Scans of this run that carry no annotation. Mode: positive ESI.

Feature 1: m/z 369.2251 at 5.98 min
```text
101.0716 <8>
169.1540 <5>
192.0979 <6>
193.1608 <6>
213.1253 <4>
213.8918 <5>
216.9784 <10>
222.9921 <8>
233.2242 <5>
237.1055 <4>
238.0039 <5>
239.0070 <5>
243.2060 <7>
245.0446 <7>
256.1213 <4>
277.0849 <8>
277.1806 <4>
279.2579 <4>
283.7961 <4>
286.0315 <7>
303.9374 <6>
308.2969 <6>
318.8178 <4>
327.1843 <4>
328.2272 <5>
339.1754 <3>
344.1136 <4>
345.2399 <3>
345.3770 <2>
346.1780 <5>
350.2969 <3>
353.1767 <4>
353.2658 <19>
367.2187 <4>
367.2461 <5>
369.2250 <100>
```

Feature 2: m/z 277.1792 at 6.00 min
```text
95.0886 <36>
107.0680 <30>
109.1221 <33>
111.1132 <20>
149.0288 <19>
150.9270 <22>
151.0826 <33>
184.0863 <9>
185.1118 <22>
189.9454 <30>
206.7628 <12>
213.9221 <24>
219.9114 <27>
234.1919 <15>
235.1738 <43>
235.9356 <25>
237.1207 <23>
253.9662 <15>
258.9942 <27>
261.1464 <19>
262.1489 <21>
267.0131 <7>
272.9244 <18>
277.1773 <100>
```

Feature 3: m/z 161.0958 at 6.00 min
```text
98.9703 <18>
101.0029 <15>
110.9719 <22>
113.9555 <17>
115.0938 <23>
133.9906 <16>
134.1053 <8>
161.0976 <100>
```

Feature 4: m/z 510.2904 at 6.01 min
```text
177.0889 <100>
178.1020 <6>
207.0991 <89>
208.1009 <17>
237.1065 <9>
239.1235 <9>
253.1415 <30>
254.1413 <4>
283.1516 <92>
284.1543 <12>
285.1737 <5>
301.1599 <6>
315.1839 <5>
329.1932 <19>
359.2036 <44>
360.2053 <10>
377.2163 <13>
438.7052 <4>
```

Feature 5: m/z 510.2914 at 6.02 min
```text
175.0137 <4>
177.0868 <100>
178.0886 <12>
207.0993 <73>
208.1013 <13>
223.1276 <4>
228.1176 <6>
253.1402 <20>
276.9870 <4>
283.1500 <74>
284.1520 <11>
286.1596 <4>
313.1681 <4>
330.1994 <8>
359.2032 <38>
360.2039 <6>
377.2102 <12>
```

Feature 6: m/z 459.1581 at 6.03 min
```text
87.0558 <9>
126.9469 <10>
139.0961 <9>
144.9567 <16>
167.9746 <27>
208.9200 <23>
209.9287 <10>
226.9303 <37>
227.9386 <16>
236.9258 <10>
241.1186 <14>
244.9344 <10>
246.9484 <10>
251.0858 <10>
260.1375 <12>
295.1300 <22>
302.0833 <9>
375.1135 <14>
377.1088 <42>
378.1073 <18>
379.1087 <10>
393.1201 <11>
395.1189 <48>
396.1209 <12>
396.8704 <9>
397.1171 <15>
413.1287 <60>
414.1342 <11>
415.1251 <21>
416.1688 <17>
418.1353 <100>
419.1383 <17>
420.1366 <19>
420.1734 <12>
436.1528 <20>
457.1307 <9>
```

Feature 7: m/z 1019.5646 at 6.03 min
```text
177.0914 <15>
207.0962 <36>
219.0344 <27>
236.0002 <19>
242.0598 <12>
283.1553 <100>
329.1873 <18>
340.1345 <14>
367.1432 <13>
395.1150 <25>
420.8049 <25>
459.3477 <20>
496.1795 <14>
499.1391 <16>
505.7022 <17>
529.7473 <15>
597.3133 <51>
598.3164 <13>
602.3239 <16>
627.3558 <11>
645.7599 <14>
673.3823 <16>
685.3073 <19>
700.2772 <15>
701.3968 <15>
721.2684 <12>
727.3661 <14>
730.2971 <11>
773.2292 <10>
793.5662 <16>
832.7916 <17>
910.1278 <17>
975.1628 <14>
987.5357 <17>
987.5709 <20>
988.5522 <13>
```

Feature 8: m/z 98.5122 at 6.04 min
```text
87.0039 <29>
89.5042 <11>
98.5138 <100>
```

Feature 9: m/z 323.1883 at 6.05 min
```text
99.1175 <14>
113.1341 <13>
134.9807 <10>
136.9894 <100>
137.9993 <13>
147.0788 <9>
155.0031 <19>
156.9991 <13>
179.8870 <8>
189.0783 <11>
196.0961 <13>
200.7994 <11>
205.1027 <8>
238.2003 <14>
299.0395 <10>
299.1270 <9>
299.9537 <6>
303.2918 <8>
305.2575 <8>
321.2242 <7>
321.2696 <19>
```

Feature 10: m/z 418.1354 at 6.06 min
```text
101.0711 <22>
108.0865 <32>
123.9804 <24>
126.0298 <20>
138.1375 <30>
144.9601 <45>
178.9998 <25>
185.9821 <23>
208.1048 <25>
217.1047 <26>
226.9324 <39>
229.0104 <25>
238.9257 <24>
244.9355 <23>
245.9466 <33>
267.9587 <21>
276.0307 <25>
289.2139 <22>
290.9624 <20>
297.2720 <24>
314.1472 <30>
321.1396 <22>
327.1784 <21>
332.1101 <21>
376.1331 <20>
376.1633 <29>
377.1073 <64>
379.1472 <27>
381.2819 <23>
395.1266 <100>
396.1166 <20>
401.1769 <22>
413.1252 <43>
416.2386 <23>
416.3234 <32>
418.1378 <81>
```

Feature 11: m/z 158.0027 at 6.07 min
```text
106.9923 <91>
115.9409 <31>
116.9695 <34>
116.9805 <47>
133.9773 <39>
138.0132 <6>
138.0315 <11>
148.0157 <28>
158.0026 <100>
```

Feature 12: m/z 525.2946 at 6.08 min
```text
124.0746 <15>
177.0845 <57>
178.0910 <14>
179.0901 <14>
191.1020 <15>
191.9561 <13>
207.0971 <100>
208.1089 <18>
209.0926 <15>
224.9131 <14>
224.9508 <13>
237.1088 <19>
237.9898 <16>
250.9497 <14>
253.1419 <36>
261.1711 <17>
269.2013 <17>
283.1542 <43>
283.2752 <12>
311.1956 <14>
315.7538 <14>
326.8174 <12>
330.2160 <13>
337.1114 <12>
359.2092 <13>
360.2103 <14>
368.8440 <16>
395.1458 <14>
445.4807 <16>
463.0744 <18>
486.1039 <11>
506.7631 <14>
522.3655 <14>
523.1729 <12>
523.4629 <14>
525.2948 <14>
```

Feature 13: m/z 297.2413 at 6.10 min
```text
81.0315 <34>
101.0566 <39>
125.1284 <45>
137.1308 <38>
149.9428 <36>
156.1343 <43>
167.0107 <24>
179.1624 <54>
183.1766 <41>
197.1533 <44>
199.9246 <28>
212.2011 <31>
235.2280 <25>
237.9477 <39>
242.0492 <14>
245.2242 <46>
253.1593 <43>
254.2685 <27>
255.9553 <56>
257.2429 <33>
263.2394 <100>
263.9086 <34>
268.2229 <30>
272.9174 <44>
275.2558 <46>
277.2204 <29>
278.2140 <20>
279.1922 <40>
279.2371 <80>
280.2657 <85>
295.2220 <35>
```

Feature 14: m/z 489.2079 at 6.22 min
```text
127.9328 <15>
183.1715 <18>
193.0541 <17>
213.1363 <14>
219.9905 <13>
225.1075 <15>
231.0920 <16>
260.1675 <14>
279.0953 <11>
291.9933 <14>
296.0090 <12>
296.2852 <12>
299.9548 <11>
305.1288 <12>
305.1984 <14>
321.2535 <10>
321.8730 <20>
331.2251 <21>
349.1646 <16>
360.0573 <10>
363.0517 <14>
395.2101 <12>
396.2007 <39>
401.2423 <11>
408.1504 <13>
426.1408 <20>
431.2440 <17>
442.1811 <15>
446.7472 <14>
448.2720 <15>
450.1460 <11>
464.0566 <14>
466.1749 <20>
469.3425 <13>
487.3253 <15>
489.2092 <100>
```

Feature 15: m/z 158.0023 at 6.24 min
```text
106.9942 <57>
114.9710 <19>
116.9762 <54>
125.0012 <30>
126.0105 <25>
128.9542 <23>
130.0063 <32>
135.9442 <31>
153.0029 <45>
158.0029 <100>
```

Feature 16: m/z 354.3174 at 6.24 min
```text
99.0802 <47>
103.0578 <49>
121.0630 <30>
127.0008 <26>
141.0856 <54>
158.9722 <34>
172.0172 <24>
187.0799 <30>
205.1141 <29>
209.0970 <43>
223.1793 <49>
253.2469 <25>
266.1049 <34>
283.1414 <34>
285.0860 <34>
295.2756 <26>
312.1695 <19>
313.2925 <59>
314.2879 <23>
326.9594 <35>
328.1625 <34>
331.3124 <69>
333.2965 <25>
336.2221 <34>
336.3002 <10>
337.2738 <23>
339.1983 <67>
349.3082 <20>
352.2896 <10>
352.3452 <28>
354.3164 <100>
```

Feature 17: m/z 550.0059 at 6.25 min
```text
127.1502 <11>
133.0538 <13>
173.0761 <14>
195.0970 <11>
229.9721 <13>
249.8661 <12>
263.1967 <17>
265.1799 <12>
268.0094 <13>
310.2131 <14>
310.9273 <10>
323.8546 <13>
339.2649 <15>
346.0555 <11>
346.9848 <12>
350.2033 <10>
356.9619 <13>
395.7144 <13>
397.0934 <13>
401.0876 <17>
422.2390 <10>
445.9368 <13>
457.3375 <12>
470.9839 <11>
471.9778 <22>
485.1414 <16>
492.6725 <16>
509.3103 <14>
526.9576 <14>
526.9998 <100>
528.9755 <18>
531.4924 <15>
536.9927 <29>
538.5040 <11>
538.9960 <10>
541.1791 <14>
```

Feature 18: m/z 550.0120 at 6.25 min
```text
115.9615 <17>
124.0769 <14>
133.0897 <14>
165.0870 <15>
192.0629 <20>
215.0034 <14>
228.1309 <19>
262.9673 <13>
277.1010 <17>
277.2077 <16>
292.0094 <13>
301.9337 <12>
317.8784 <12>
320.1616 <16>
327.7847 <18>
352.8951 <13>
382.0511 <12>
393.9520 <12>
411.9310 <13>
462.2226 <19>
493.1826 <13>
500.8659 <16>
510.9888 <15>
521.1299 <13>
526.3176 <12>
526.9952 <100>
527.1542 <16>
527.4941 <38>
527.9960 <22>
528.4932 <18>
531.2882 <17>
536.7853 <12>
537.4909 <17>
538.5026 <48>
539.0107 <22>
550.0042 <16>
```

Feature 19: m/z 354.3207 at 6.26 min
```text
95.0837 <36>
109.1000 <23>
145.0185 <22>
147.1165 <20>
160.0217 <22>
204.1388 <20>
214.8845 <8>
245.2261 <18>
246.0368 <19>
283.1400 <13>
286.1034 <19>
307.0368 <34>
311.2201 <12>
313.2936 <22>
319.2398 <21>
330.8443 <5>
331.3033 <100>
338.3282 <12>
339.2206 <40>
339.3138 <31>
352.1656 <21>
354.3221 <70>
```

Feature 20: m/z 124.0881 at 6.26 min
```text
113.9654 <28>
115.9382 <31>
115.9632 <28>
124.0869 <100>
```

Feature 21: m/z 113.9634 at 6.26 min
```text
113.0713 <10>
113.9651 <26>
114.0917 <100>
```

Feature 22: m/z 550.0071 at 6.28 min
```text
115.9596 <49>
234.2187 <20>
249.8911 <18>
258.0485 <23>
263.0893 <18>
295.1503 <23>
299.9745 <21>
319.1325 <23>
320.9180 <29>
322.1585 <22>
325.1682 <25>
327.0191 <27>
360.9311 <22>
361.8976 <41>
379.7618 <26>
379.9316 <18>
391.9379 <27>
401.1822 <29>
423.3169 <20>
425.1807 <20>
433.9369 <18>
436.9528 <24>
461.1354 <22>
493.0963 <19>
502.0849 <25>
502.2774 <26>
508.2100 <22>
508.9884 <39>
519.1246 <24>
526.9853 <94>
527.5048 <73>
538.5031 <100>
539.2685 <23>
544.0014 <29>
545.9457 <21>
548.2692 <22>
```

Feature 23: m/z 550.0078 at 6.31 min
```text
102.0692 <22>
115.9602 <25>
140.1068 <15>
150.0918 <16>
163.1117 <12>
205.1555 <12>
215.0288 <16>
228.9117 <15>
229.9203 <14>
249.9021 <22>
257.0306 <12>
265.1805 <14>
279.2271 <15>
291.2317 <14>
293.1832 <25>
300.9725 <15>
305.2427 <23>
313.1369 <20>
321.9335 <21>
322.7863 <17>
341.2477 <14>
363.0074 <16>
382.1000 <21>
412.7108 <17>
459.2727 <14>
470.9893 <19>
478.3131 <19>
506.1753 <14>
510.8035 <12>
515.4902 <22>
526.0074 <20>
526.9974 <100>
537.0280 <23>
539.0120 <27>
547.0079 <14>
547.3194 <13>
```

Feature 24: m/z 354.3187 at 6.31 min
```text
100.1102 <27>
113.1308 <19>
141.1117 <42>
154.9930 <24>
171.0128 <39>
176.0074 <26>
181.1303 <26>
181.1595 <29>
197.1494 <29>
199.0438 <36>
222.0159 <12>
228.1206 <19>
233.0612 <9>
240.0548 <28>
249.8644 <24>
255.1630 <6>
259.1860 <24>
271.8664 <28>
295.2771 <36>
310.1081 <24>
312.1751 <18>
313.1812 <60>
313.3118 <38>
315.1907 <35>
316.3401 <9>
324.1389 <14>
325.2611 <28>
328.0904 <32>
331.2973 <64>
332.2935 <23>
337.2716 <36>
337.3516 <23>
352.3026 <24>
354.3146 <100>
```

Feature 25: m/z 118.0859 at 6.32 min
```text
117.0707 <11>
117.0915 <10>
117.9611 <11>
118.0323 <9>
118.0873 <100>
```

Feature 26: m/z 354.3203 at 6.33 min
```text
113.0245 <99>
143.0115 <68>
144.9796 <99>
157.1014 <10>
177.0420 <44>
226.0435 <61>
227.1333 <50>
236.1941 <17>
239.1427 <60>
248.8129 <47>
251.0231 <100>
251.1721 <56>
253.2714 <74>
267.1661 <29>
281.1027 <72>
283.2473 <62>
292.9147 <41>
293.2094 <66>
295.3115 <21>
313.2868 <70>
331.3022 <80>
332.3103 <71>
334.2532 <44>
335.2621 <40>
338.2588 <37>
348.1642 <50>
```

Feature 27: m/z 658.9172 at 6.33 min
```text
95.0863 <56>
121.0654 <62>
133.0810 <55>
173.1248 <88>
177.0866 <55>
177.1086 <53>
209.1260 <46>
214.1032 <52>
219.1440 <81>
228.9973 <46>
240.0331 <58>
243.1259 <58>
254.1479 <76>
291.2299 <77>
298.9481 <55>
302.1496 <50>
322.3321 <53>
328.1038 <54>
351.8694 <52>
362.9540 <64>
366.0521 <48>
374.2075 <55>
387.2515 <63>
397.2914 <68>
495.2447 <100>
496.1237 <49>
557.4158 <47>
599.3615 <52>
612.3301 <55>
632.5170 <59>
634.0671 <56>
643.5897 <68>
647.9215 <53>
651.3999 <55>
656.4515 <72>
658.9128 <90>
```

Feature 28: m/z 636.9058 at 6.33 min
```text
107.0515 <44>
177.1054 <75>
191.1028 <44>
220.1273 <32>
234.1315 <40>
243.1230 <35>
247.2019 <100>
256.1744 <50>
265.2694 <35>
267.2609 <45>
283.1512 <39>
287.1570 <32>
292.2318 <29>
315.1741 <47>
335.2626 <33>
342.6975 <42>
371.2200 <41>
382.2234 <33>
395.1877 <29>
407.1981 <42>
437.1663 <54>
501.0677 <37>
505.3140 <32>
562.2650 <33>
570.3323 <44>
571.3283 <32>
597.9977 <40>
600.3531 <29>
615.1597 <36>
615.3483 <30>
616.3591 <43>
619.4389 <32>
629.4010 <58>
634.4566 <33>
634.9382 <55>
636.9061 <69>
```

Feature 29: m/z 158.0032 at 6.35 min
```text
106.9920 <100>
107.9935 <21>
117.9821 <36>
125.0034 <16>
128.9480 <11>
134.9901 <40>
135.9422 <27>
```

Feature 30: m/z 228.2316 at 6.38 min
```text
75.0416 <11>
107.0856 <8>
128.9551 <18>
159.1109 <12>
163.9369 <10>
164.9392 <8>
181.9455 <8>
184.0990 <9>
186.9553 <13>
203.9761 <12>
204.9837 <7>
210.1101 <8>
228.2350 <100>
```

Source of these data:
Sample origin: Homo sapiens
Mass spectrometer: maXis
Material: saliva
Dentition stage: Mixed
Clinical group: severe dental caries
Method: C18 reverse phase, ESI positive, maXis
Extract: methanol-water (4:1)
Title: Children Saliva
